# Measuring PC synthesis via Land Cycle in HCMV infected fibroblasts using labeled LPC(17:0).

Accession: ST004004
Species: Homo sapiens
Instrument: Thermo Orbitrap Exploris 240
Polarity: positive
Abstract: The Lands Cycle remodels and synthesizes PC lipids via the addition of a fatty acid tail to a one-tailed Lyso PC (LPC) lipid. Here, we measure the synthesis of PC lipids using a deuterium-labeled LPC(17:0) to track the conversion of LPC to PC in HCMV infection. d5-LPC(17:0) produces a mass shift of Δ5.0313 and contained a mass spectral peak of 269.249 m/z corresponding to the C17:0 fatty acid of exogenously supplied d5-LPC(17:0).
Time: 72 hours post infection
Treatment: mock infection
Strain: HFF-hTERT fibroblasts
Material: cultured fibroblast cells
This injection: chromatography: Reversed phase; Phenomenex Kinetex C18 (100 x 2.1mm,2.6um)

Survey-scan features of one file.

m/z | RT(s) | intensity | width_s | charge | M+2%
653.5720 | 565 | 7.2e4 | 4 | - | -
656.6187 | 566 | 3.1e5 | 4 | - | -
777.5157 | 566 | 3.1e5 | 4 | 1 | -
627.2353 | 566 | 8.4e4 | 7 | - | -
537.5354 | 566 | 7.5e4 | 11 | - | -
470.3686 | 566 | 7.2e4 | 10 | - | -
686.6101 | 567 | 5.0e5 | 4 | 1 | -
724.6804 | 567 | 3.6e5 | 4 | 1 | -
873.7138 | 567 | 3.6e5 | 11 | - | -
1037.8355 | 567 | 3.1e5 | 4 | - | -
769.7078 | 567 | 2.8e5 | 6 | - | -
657.6219 | 567 | 2.3e5 | 5 | - | -
728.6593 | 567 | 2.2e5 | 5 | - | -
1316.1366 | 567 | 2.0e5 | 3 | - | -
783.7242 | 567 | 1.6e5 | 5 | - | -
922.7258 | 567 | 1.6e5 | 9 | 1 | -
750.5579 | 567 | 1.6e5 | 8 | - | -
812.7516 | 567 | 1.5e5 | 6 | - | -
578.5871 | 567 | 1.5e5 | 3 | - | -
851.5197 | 567 | 1.4e5 | 6 | - | -
800.5230 | 567 | 1.2e5 | 4 | - | -
393.2908 | 567 | 1.2e5 | 6 | - | -
692.5692 | 567 | 1.1e5 | 6 | - | -
1023.7482 | 567 | 1.1e5 | 5 | 1 | -
948.7421 | 567 | 1.1e5 | 6 | - | -
488.3369 | 567 | 7.6e4 | 13 | - | -
209.2012 | 567 | 7.2e4 | 8 | - | -
813.7159 | 567 | 6.5e4 | 6 | - | -
713.5477 | 567 | 1.4e5 | 5 | - | -
735.5725 | 567 | 1.0e5 | 6 | - | -
841.4917 | 567 | 8.5e4 | 4 | - | -
846.2922 | 568 | 4.3e5 | 4 | - | -
847.2932 | 568 | 3.9e5 | 4 | 1 | 36
856.7154 | 568 | 1.4e5 | 11 | 1 | -
339.3451 | 568 | 1.4e5 | 5 | - | -
773.5041 | 568 | 1.1e5 | 4 | - | -
313.2738 | 568 | 5.9e4 | 3 | - | -
634.6495 | 569 | 2.6e5 | 6 | 1 | -
900.7322 | 569 | 1.7e5 | 9 | - | -
753.7803 | 569 | 1.5e5 | 4 | - | -
223.0637 | 569 | 7.1e4 | 10 | - | -
652.6602 | 570 | 6.1e5 | 4 | 1 | 11
674.6435 | 570 | 1.5e5 | 4 | 1 | -
814.6676 | 570 | 5.9e4 | 5 | - | -
896.7098 | 570 | 5.6e4 | 4 | - | -
668.6189 | 570 | 6.9e4 | 4 | - | -
834.5238 | 570 | 6.1e4 | 13 | - | -
647.5225 | 571 | 1.4e5 | 26 | - | -
678.6764 | 572 | 1.1e5 | 4 | 1 | -
1362.9433 | 572 | 9.9e4 | 6 | 1 | -
696.6142 | 572 | 8.9e4 | 9 | 1 | -
660.6656 | 572 | 6.3e4 | 4 | - | -
1367.8986 | 573 | 5.8e4 | 8 | 1 | 44
664.6604 | 573 | 1.5e5 | 5 | 1 | -
646.6498 | 573 | 1.3e5 | 4 | 1 | -
686.6422 | 573 | 1.0e5 | 4 | 1 | -
924.7408 | 573 | 8.7e4 | 12 | 1 | -
780.7082 | 573 | 6.1e4 | 7 | 1 | -
765.7810 | 573 | 5.6e4 | 5 | 1 | -
840.6838 | 574 | 5.2e4 | 8 | 1 | -
694.6348 | 575 | 9.0e4 | 6 | 1 | -
699.5934 | 575 | 6.6e4 | 11 | - | -
509.4563 | 577 | 8.7e4 | 8 | 1 | -
703.5851 | 579 | 4.6e5 | 5 | 1 | 10
768.7078 | 579 | 2.8e5 | 6 | 1 | 11
656.6182 | 579 | 5.2e4 | 4 | - | -
621.5817 | 580 | 8.8e4 | 4 | 1 | -
661.5742 | 580 | 6.8e4 | 4 | 1 | -
740.7123 | 580 | 6.5e4 | 5 | 1 | -
1388.9610 | 580 | 5.9e4 | 6 | 1 | -
602.5874 | 585 | 6.5e4 | 6 | 1 | -
967.8199 | 586 | 6.0e4 | 7 | 1 | -
771.7816 | 586 | 5.6e4 | 4 | 1 | -
660.6654 | 587 | 1.5e5 | 5 | 1 | -
779.7966 | 587 | 8.9e4 | 4 | 1 | -
678.6762 | 587 | 2.3e5 | 4 | 1 | 17
700.6580 | 587 | 1.2e5 | 5 | 1 | 17
920.3116 | 589 | 2.0e5 | 4 | - | -
874.7248 | 589 | 6.3e4 | 14 | 1 | -
921.3125 | 589 | 1.9e5 | 4 | 1 | 44
585.5241 | 591 | 1.2e5 | 4 | 1 | -
1054.2970 | 593 | 4.6e5 | 4 | - | -
509.4564 | 593 | 1.5e5 | 6 | 1 | -
754.7283 | 594 | 5.2e5 | 4 | 1 | 14
635.5974 | 594 | 5.1e5 | 4 | 1 | 11
1055.2977 | 594 | 4.9e5 | 4 | 1 | 63
675.5899 | 594 | 4.6e5 | 4 | 1 | 12
670.6342 | 594 | 3.5e5 | 5 | 1 | 13
740.6765 | 594 | 2.8e5 | 7 | 1 | 15
1395.9300 | 594 | 1.7e5 | 8 | 1 | 44
537.4877 | 594 | 1.1e5 | 4 | 1 | -
725.6402 | 594 | 9.5e4 | 4 | - | -
740.7124 | 594 | 9.5e4 | 3 | 1 | -
628.6024 | 594 | 9.1e4 | 5 | 1 | -
712.6817 | 594 | 6.8e4 | 4 | 1 | -
719.5593 | 594 | 6.0e4 | 6 | 1 | -
768.7076 | 594 | 5.7e5 | 4 | 1 | 12
1390.9743 | 594 | 3.1e5 | 6 | 1 | 39
901.7453 | 594 | 1.2e5 | 14 | 1 | -
1417.9127 | 594 | 8.3e4 | 8 | 1 | 45
687.6762 | 594 | 5.3e4 | 4 | - | -
684.6137 | 596 | 2.3e5 | 10 | - | -
900.7414 | 596 | 2.0e5 | 12 | - | -
473.4693 | 596 | 2.0e5 | 4 | 1 | -
926.7572 | 596 | 1.1e5 | 13 | 1 | 38
468.5140 | 596 | 7.8e4 | 4 | - | -
451.4874 | 597 | 2.5e5 | 4 | 1 | -
750.5595 | 597 | 9.5e4 | 7 | 1 | -
696.6501 | 597 | 6.0e4 | 9 | - | -
552.6080 | 597 | 5.2e4 | 4 | - | -
748.5269 | 599 | 7.4e4 | 4 | 1 | -
367.2995 | 600 | 6.9e4 | 7 | - | -
614.4943 | 601 | 1.2e5 | 5 | 1 | -
1416.9905 | 601 | 9.8e4 | 10 | 1 | -
597.4670 | 601 | 5.3e4 | 6 | 1 | -
808.7392 | 601 | 5.2e4 | 6 | 1 | -
698.5901 | 601 | 1.3e5 | 7 | 1 | -
661.6167 | 601 | 5.6e4 | 26 | - | -
722.6662 | 602 | 8.8e4 | 5 | 1 | -
727.6220 | 602 | 5.4e4 | 4 | 1 | -
1421.9438 | 602 | 5.7e4 | 9 | 1 | -
665.5693 | 602 | 5.4e4 | 52 | - | -
1002.7496 | 603 | 6.8e4 | 4 | 1 | -
724.5278 | 604 | 1.2e5 | 6 | 1 | -
1404.9905 | 604 | 5.6e4 | 8 | 1 | 44
687.6767 | 606 | 7.4e4 | 6 | 1 | -
750.5423 | 607 | 7.9e4 | 4 | - | -
731.6162 | 609 | 2.5e5 | 5 | 1 | 14
796.7390 | 609 | 2.0e5 | 4 | 1 | 18
768.7082 | 609 | 1.8e5 | 6 | 1 | -
995.3309 | 609 | 1.4e5 | 4 | 1 | 56
994.3301 | 609 | 1.3e5 | 4 | - | -
766.7079 | 609 | 1.2e5 | 5 | 1 | -
736.6448 | 609 | 6.5e4 | 8 | 1 | -
820.7385 | 609 | 6.1e4 | 6 | 1 | -
970.8405 | 609 | 5.4e4 | 7 | - | -
1392.9888 | 610 | 8.1e4 | 9 | 1 | -
1443.0056 | 610 | 7.7e4 | 8 | 1 | 50
383.3310 | 611 | 1.3e5 | 4 | - | -
604.6027 | 611 | 1.0e5 | 4 | 1 | -
632.5384 | 611 | 5.9e4 | 4 | - | -
1129.3160 | 611 | 5.3e5 | 4 | 1 | 69
1128.3153 | 611 | 4.3e5 | 4 | - | -
799.8128 | 611 | 6.7e4 | 4 | 1 | -
630.6185 | 614 | 6.3e5 | 4 | 1 | 11
1419.0061 | 614 | 3.4e5 | 9 | - | -
1423.9612 | 614 | 2.1e5 | 9 | 1 | -
1421.0123 | 614 | 1.3e5 | 8 | 1 | -
1402.9817 | 614 | 6.2e4 | 7 | 1 | -
1445.9441 | 614 | 8.0e4 | 12 | 1 | -
1468.9298 | 614 | 5.2e4 | 8 | - | -
1420.0093 | 616 | 3.0e5 | 8 | - | -
1401.9797 | 616 | 7.3e4 | 8 | - | -
762.6608 | 616 | 5.6e4 | 7 | 1 | -
1447.9557 | 618 | 5.5e4 | 16 | - | -
1467.9262 | 618 | 5.5e4 | 11 | - | -
635.5375 | 619 | 1.6e5 | 5 | 1 | -
702.5434 | 619 | 1.1e5 | 6 | 1 | -
980.7655 | 619 | 5.8e4 | 4 | 1 | -
714.6760 | 620 | 2.2e5 | 4 | 1 | 14
769.7111 | 620 | 7.7e4 | 5 | - | -
731.6162 | 621 | 3.7e5 | 5 | 1 | 13
663.6294 | 621 | 1.8e5 | 4 | 1 | 10
703.6213 | 621 | 1.7e5 | 4 | 1 | -
698.6660 | 621 | 1.7e5 | 5 | 1 | -
537.4877 | 621 | 6.3e4 | 6 | - | -
782.7598 | 621 | 1.7e5 | 4 | 1 | 16
1449.9763 | 621 | 6.9e4 | 11 | - | -
796.7390 | 622 | 2.6e5 | 6 | 1 | 14
1445.0217 | 622 | 1.2e5 | 11 | 1 | -
753.6730 | 622 | 7.1e4 | 6 | - | -
641.5040 | 623 | 8.6e4 | 4 | - | -
698.5887 | 623 | 2.8e5 | 5 | 1 | 13
614.4940 | 623 | 2.1e5 | 5 | 1 | 15
367.2996 | 623 | 1.8e5 | 6 | 1 | -
684.5723 | 623 | 5.8e4 | 4 | - | -
597.4669 | 625 | 1.2e5 | 6 | - | -
619.4488 | 625 | 5.4e4 | 5 | - | -
1450.9806 | 625 | 5.7e4 | 12 | - | -
724.5278 | 627 | 1.1e5 | 4 | 1 | -
1030.7808 | 628 | 7.7e4 | 5 | 1 | -
1069.3505 | 628 | 7.4e4 | 3 | 1 | 54
1433.0208 | 628 | 6.1e4 | 6 | 1 | 29
752.5596 | 628 | 5.6e4 | 6 | - | -
479.5187 | 628 | 3.8e5 | 4 | 1 | 7
501.5006 | 628 | 2.8e5 | 4 | 1 | -
496.5452 | 628 | 1.4e5 | 4 | 1 | -
580.6393 | 628 | 9.0e4 | 4 | - | -
1471.0373 | 628 | 5.9e4 | 10 | 1 | 44
1068.3502 | 628 | 5.7e4 | 4 | - | -
1202.3341 | 629 | 3.3e5 | 5 | 1 | -
822.7549 | 629 | 1.0e5 | 6 | 1 | -
738.6609 | 630 | 9.4e4 | 6 | 1 | -
812.6551 | 633 | 1.7e5 | 4 | 1 | 24
896.7472 | 633 | 1.2e5 | 4 | 1 | 22
655.5658 | 633 | 6.1e4 | 5 | - | -
769.6318 | 635 | 7.3e4 | 6 | - | -
764.6765 | 637 | 2.1e5 | 8 | 1 | 18
848.7704 | 637 | 2.0e5 | 6 | 1 | 21
1447.0366 | 637 | 2.5e5 | 8 | 1 | 42
1451.9921 | 637 | 1.2e5 | 10 | 1 | 39
1473.9750 | 637 | 7.0e4 | 6 | 1 | -
367.2995 | 637 | 5.6e4 | 5 | - | -
1430.0106 | 637 | 5.6e4 | 8 | 1 | -
632.6340 | 639 | 1.2e5 | 5 | 1 | -
744.6637 | 640 | 9.2e4 | 4 | 1 | 33
759.6475 | 640 | 8.3e4 | 5 | 1 | -
665.5248 | 640 | 6.8e4 | 4 | 1 | 38
660.5697 | 640 | 1.5e5 | 4 | 1 | -
874.7857 | 641 | 1.8e5 | 10 | - | -
790.6921 | 641 | 1.8e5 | 10 | - | -
839.7896 | 641 | 1.7e5 | 5 | - | -
752.6765 | 643 | 6.2e4 | 6 | - | -
875.7892 | 643 | 1.2e5 | 9 | - | -
791.6956 | 643 | 1.1e5 | 11 | 1 | -
795.6475 | 643 | 5.7e4 | 8 | 1 | -
702.5434 | 644 | 8.3e4 | 5 | 1 | -
1277.3543 | 647 | 3.4e5 | 4 | 1 | 69
1276.3532 | 647 | 2.6e5 | 4 | - | -
838.7859 | 648 | 6.1e5 | 4 | 1 | 15
759.6475 | 648 | 1.7e5 | 6 | 1 | -
641.5869 | 648 | 1.5e5 | 4 | 1 | -
778.6922 | 648 | 8.2e4 | 9 | - | -
796.7392 | 648 | 6.8e4 | 6 | 1 | -
726.6966 | 648 | 6.7e4 | 6 | 1 | -
810.7909 | 648 | 5.9e4 | 4 | - | -
862.7862 | 648 | 7.4e4 | 8 | 1 | -
742.7071 | 648 | 6.3e4 | 5 | 1 | -
824.7703 | 650 | 1.5e5 | 6 | 1 | 26
740.6764 | 651 | 1.8e5 | 4 | 1 | 12
816.7075 | 651 | 9.3e4 | 16 | - | -
901.8050 | 651 | 6.1e4 | 18 | - | -
817.7111 | 654 | 5.4e4 | 18 | - | -
804.7083 | 655 | 6.8e4 | 11 | 1 | -
836.7704 | 656 | 8.8e4 | 8 | - | -
766.6921 | 657 | 4.3e5 | 6 | 1 | 20
850.7860 | 657 | 4.0e5 | 8 | 1 | 19
771.6476 | 657 | 1.5e5 | 5 | 1 | -
976.8318 | 657 | 1.0e5 | 7 | 1 | -
892.7388 | 658 | 1.6e5 | 6 | 1 | -
608.6707 | 658 | 8.4e4 | 4 | - | -
837.7738 | 658 | 5.8e4 | 7 | - | -
507.5499 | 659 | 3.1e5 | 4 | 1 | -
529.5319 | 659 | 1.9e5 | 4 | 1 | -
524.5765 | 659 | 1.4e5 | 4 | 1 | -
900.8015 | 660 | 9.6e4 | 20 | - | -
862.7859 | 661 | 1.9e5 | 8 | - | -
877.8049 | 662 | 5.0e5 | 8 | 1 | -
834.7546 | 662 | 1.1e5 | 8 | 1 | -
797.6631 | 662 | 2.7e5 | 8 | 1 | 18
1350.3722 | 664 | 2.2e5 | 4 | 1 | -
863.7891 | 666 | 1.0e5 | 8 | - | -
842.7235 | 666 | 6.8e4 | 13 | 1 | -
926.8167 | 666 | 5.6e4 | 8 | - | -
848.7703 | 666 | 5.2e4 | 9 | - | -
823.6789 | 669 | 2.1e5 | 9 | - | -
780.7077 | 669 | 1.5e5 | 8 | 1 | -
824.6819 | 671 | 1.4e5 | 9 | - | -
504.3123 | 671 | 5.4e4 | 54 | - | -
964.8336 | 673 | 1.8e5 | 3 | 1 | 24
888.8016 | 673 | 1.8e5 | 9 | 1 | -
864.8013 | 673 | 1.4e5 | 9 | 1 | -
868.7384 | 673 | 8.9e4 | 13 | - | -
860.7704 | 673 | 5.5e4 | 9 | 1 | -
936.8024 | 674 | 8.6e4 | 5 | 1 | -
899.7096 | 674 | 3.5e5 | 6 | 1 | -
915.6839 | 674 | 5.7e4 | 5 | 1 | -
921.7650 | 676 | 6.4e4 | 9 | - | -
787.6784 | 676 | 6.3e4 | 6 | - | -
782.7233 | 677 | 3.4e5 | 9 | 1 | 16
890.8169 | 677 | 3.0e5 | 7 | 1 | -
806.7235 | 677 | 2.6e5 | 8 | 1 | -
922.7647 | 677 | 2.5e5 | 4 | 1 | 21
866.8173 | 677 | 2.3e5 | 7 | 1 | 22
810.7550 | 677 | 1.4e5 | 6 | - | -
824.7705 | 677 | 6.7e4 | 6 | 1 | -
852.8015 | 677 | 4.9e5 | 5 | 1 | 21
885.6731 | 677 | 4.2e5 | 4 | 1 | 22
950.7948 | 677 | 3.9e5 | 4 | 1 | 28
844.7389 | 677 | 3.9e5 | 9 | 1 | -
928.8327 | 677 | 3.6e5 | 8 | 1 | -
863.6911 | 677 | 2.3e5 | 4 | - | -
864.6949 | 677 | 2.1e5 | 4 | 1 | -
907.7287 | 677 | 2.0e5 | 4 | 1 | -
838.7861 | 677 | 1.4e5 | 4 | 1 | -
849.6944 | 677 | 1.2e5 | 9 | - | -
914.8161 | 677 | 8.5e4 | 8 | 1 | -
811.6788 | 677 | 8.1e4 | 8 | 1 | -
936.7788 | 677 | 6.5e4 | 3 | - | -
768.7077 | 678 | 5.5e5 | 5 | 1 | 14
773.6630 | 678 | 1.6e5 | 4 | 1 | -
850.6976 | 679 | 6.1e4 | 9 | 1 | -
1424.3913 | 680 | 2.0e5 | 4 | 1 | -
548.3581 | 680 | 6.3e4 | 28 | - | -
617.5270 | 681 | 1.4e5 | 4 | 1 | -
369.3516 | 681 | 1.1e5 | 5 | - | -
720.6662 | 681 | 5.8e4 | 3 | - | -
696.6656 | 681 | 5.5e4 | 4 | 1 | -
751.5617 | 681 | 5.4e4 | 16 | - | -
225.1962 | 681 | 6.2e4 | 52 | - | -
306.2769 | 682 | 6.4e4 | 147 | - | -
551.3556 | 682 | 5.3e4 | 10 | - | -
832.7391 | 683 | 1.8e5 | 11 | 1 | 25
799.6786 | 683 | 5.4e5 | 6 | 1 | 14
864.8014 | 683 | 3.2e5 | 7 | 1 | -
836.7702 | 683 | 1.8e5 | 6 | 1 | -
850.7855 | 683 | 7.6e4 | 7 | - | -
507.3655 | 683 | 6.2e4 | 38 | - | -
837.6943 | 683 | 5.6e4 | 12 | - | -
815.6526 | 684 | 5.8e4 | 6 | 1 | -
869.7425 | 685 | 6.4e4 | 12 | - | -
912.8007 | 687 | 1.0e5 | 4 | 1 | -
875.7098 | 688 | 2.5e5 | 6 | 1 | -
940.8309 | 688 | 2.3e5 | 4 | 1 | -
952.8322 | 688 | 1.5e5 | 11 | 1 | -
341.2687 | 688 | 8.7e4 | 4 | - | -
862.7857 | 688 | 3.2e5 | 6 | 1 | -
890.8170 | 689 | 5.4e5 | 6 | 1 | -
876.8011 | 689 | 1.4e5 | 9 | - | -
546.3597 | 689 | 6.2e4 | 55 | - | -
841.6682 | 690 | 1.0e5 | 7 | 1 | -
907.8429 | 691 | 1.3e5 | 8 | - | -
966.8482 | 691 | 6.1e5 | 10 | 1 | 26
938.8168 | 691 | 3.4e5 | 9 | 1 | -
917.6987 | 691 | 1.9e5 | 8 | 1 | -
923.7809 | 691 | 1.9e5 | 9 | 1 | 30
867.8205 | 691 | 9.6e4 | 9 | - | -
787.6784 | 691 | 5.5e4 | 8 | - | -
858.7547 | 693 | 9.2e4 | 13 | - | -
688.6028 | 694 | 3.0e5 | 4 | - | -
693.5581 | 694 | 2.4e5 | 4 | 1 | -
689.6064 | 694 | 2.2e5 | 4 | 1 | -
924.8372 | 694 | 1.1e5 | 6 | 1 | -
685.6164 | 694 | 7.8e4 | 17 | - | -
919.7026 | 694 | 6.2e4 | 9 | - | -
900.7898 | 694 | 5.7e4 | 5 | - | -
681.4838 | 694 | 5.3e4 | 31 | - | -
772.6967 | 695 | 4.0e5 | 4 | 1 | 15
889.8049 | 695 | 1.4e5 | 8 | - | -
758.6805 | 695 | 6.8e4 | 4 | 1 | -
627.5709 | 695 | 1.4e5 | 4 | 1 | -
1499.4101 | 696 | 2.1e5 | 4 | 1 | 85
1498.4091 | 696 | 1.3e5 | 4 | - | -
851.7099 | 696 | 5.7e5 | 9 | 1 | 24
813.6943 | 696 | 1.3e5 | 8 | 1 | -
867.6838 | 696 | 8.0e4 | 10 | - | -
502.2929 | 696 | 6.0e4 | 8 | - | -
808.7389 | 697 | 4.9e5 | 7 | 1 | -
849.7646 | 697 | 9.4e4 | 8 | - | -
850.7869 | 697 | 5.2e4 | 6 | - | -
724.5276 | 698 | 5.9e4 | 8 | 1 | -
916.8324 | 699 | 5.0e5 | 8 | 1 | -
892.8325 | 699 | 4.5e5 | 8 | 1 | -
888.8016 | 699 | 2.5e5 | 10 | - | -
723.6843 | 699 | 1.1e5 | 4 | - | -
1004.8643 | 699 | 1.1e5 | 3 | 1 | -
903.8201 | 699 | 1.1e5 | 8 | - | -
920.7701 | 699 | 1.0e5 | 8 | 1 | -
766.5807 | 699 | 5.5e4 | 6 | - | -
669.5581 | 700 | 2.2e5 | 5 | 1 | -
643.5427 | 700 | 1.7e5 | 4 | 1 | -
722.6814 | 700 | 1.5e5 | 4 | - | -
451.3611 | 700 | 5.6e4 | 9 | - | -
748.6967 | 700 | 2.8e5 | 5 | 1 | 21
664.6025 | 700 | 2.4e5 | 5 | 1 | 16
212.2009 | 700 | 7.1e4 | 17 | - | -
734.6811 | 701 | 5.8e4 | 5 | - | -
286.3014 | 701 | 5.2e4 | 19 | - | -
929.8357 | 702 | 9.7e4 | 10 | - | -
839.7100 | 703 | 2.1e5 | 8 | 1 | 16
441.2975 | 703 | 1.0e5 | 22 | - | -
895.8516 | 703 | 7.1e4 | 5 | - | -
884.7701 | 703 | 6.8e4 | 14 | - | -
801.6946 | 705 | 2.9e5 | 4 | 1 | 15
893.6992 | 705 | 1.6e5 | 8 | 1 | -
852.8007 | 705 | 5.7e4 | 4 | - | -
914.8169 | 705 | 2.9e5 | 8 | 1 | -
866.8167 | 705 | 1.9e5 | 6 | 1 | -
838.7862 | 705 | 1.3e5 | 5 | 1 | -
619.5424 | 706 | 5.8e5 | 5 | 1 | 11
698.6817 | 706 | 1.9e5 | 4 | 1 | -
278.2454 | 706 | 9.4e4 | 146 | - | -
614.5870 | 706 | 6.1e4 | 5 | - | -
784.6970 | 707 | 2.7e5 | 5 | 1 | 20
756.6655 | 707 | 1.8e5 | 4 | 1 | -
735.5479 | 707 | 1.6e5 | 4 | 1 | -
741.6296 | 707 | 1.5e5 | 3 | 1 | -
770.6802 | 707 | 8.7e4 | 7 | 1 | -
843.6837 | 710 | 1.4e5 | 5 | 1 | -
964.7387 | 710 | 7.3e4 | 11 | - | -
944.8633 | 710 | 5.4e5 | 4 | 1 | 17
925.7963 | 710 | 5.2e5 | 3 | 1 | 22
954.8482 | 710 | 4.9e5 | 3 | 1 | -
860.7700 | 710 | 4.3e5 | 9 | 1 | 21
878.8162 | 710 | 3.4e5 | 3 | 1 | -
919.7145 | 710 | 2.9e5 | 7 | 1 | -
1573.4291 | 710 | 2.3e5 | 4 | 1 | -
1028.9772 | 710 | 1.6e5 | 4 | - | -
1572.4287 | 710 | 1.5e5 | 4 | - | -
966.8480 | 710 | 1.3e5 | 4 | - | -
